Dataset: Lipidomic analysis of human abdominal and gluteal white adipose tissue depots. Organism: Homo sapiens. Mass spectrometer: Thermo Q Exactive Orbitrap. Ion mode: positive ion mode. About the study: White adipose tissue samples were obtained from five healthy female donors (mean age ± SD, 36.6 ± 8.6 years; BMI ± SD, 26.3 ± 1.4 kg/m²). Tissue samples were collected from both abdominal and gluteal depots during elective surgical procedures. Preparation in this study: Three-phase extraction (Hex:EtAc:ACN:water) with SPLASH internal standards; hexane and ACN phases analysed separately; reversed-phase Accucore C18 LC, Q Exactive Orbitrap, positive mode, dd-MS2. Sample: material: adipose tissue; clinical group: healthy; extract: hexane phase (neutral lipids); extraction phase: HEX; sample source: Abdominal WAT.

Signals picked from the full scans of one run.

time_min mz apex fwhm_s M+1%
14.85 677.5126 5.7e5 19 45
14.85 508.5460 2.8e5 11 -
14.85 863.6751 7.7e4 38 -
14.85 532.8827 7.4e4 89 -
14.85 851.7901 6.0e4 19 -
14.89 858.7194 9.0e4 54 -
14.89 889.6901 6.9e4 35 -
14.94 632.6350 1.2e6 11 44
14.94 638.6568 6.3e5 13 42
14.94 839.6741 6.0e5 48 52
14.94 654.6171 4.5e5 11 47
14.94 744.6143 2.8e5 19 47
14.94 605.5503 2.1e5 11 -
14.94 341.3053 1.9e5 24 -
14.94 758.6301 1.8e5 22 -
14.94 713.5348 1.8e5 11 -
14.94 631.5545 1.7e5 11 -
14.94 339.2894 1.6e5 16 -
14.94 749.5698 1.5e5 13 -
14.94 763.5853 1.3e5 22 -
14.94 668.6172 1.0e5 24 -
14.94 690.5597 8.8e4 19 -
14.94 855.6473 8.0e4 35 -
14.94 295.2117 6.1e4 16 -
14.94 363.1722 5.8e4 46 -
14.99 834.7190 6.1e5 56 56
14.99 634.6145 3.0e5 11 -
14.99 371.3273 5.9e4 51 -
14.99 823.7590 5.8e4 40 -
15.03 808.7033 4.9e5 19 61
15.03 813.6587 4.6e5 19 59
15.07 770.8521 7.4e4 83 -
15.12 619.5282 8.3e5 13 41
15.12 614.5728 3.3e5 11 -
15.12 770.6292 1.8e5 13 -
15.12 909.7185 9.1e4 27 -
15.12 455.3139 8.6e4 126 -
15.12 820.7034 6.5e4 11 -
15.16 860.7347 7.0e5 64 61
15.16 865.6899 6.5e5 61 50
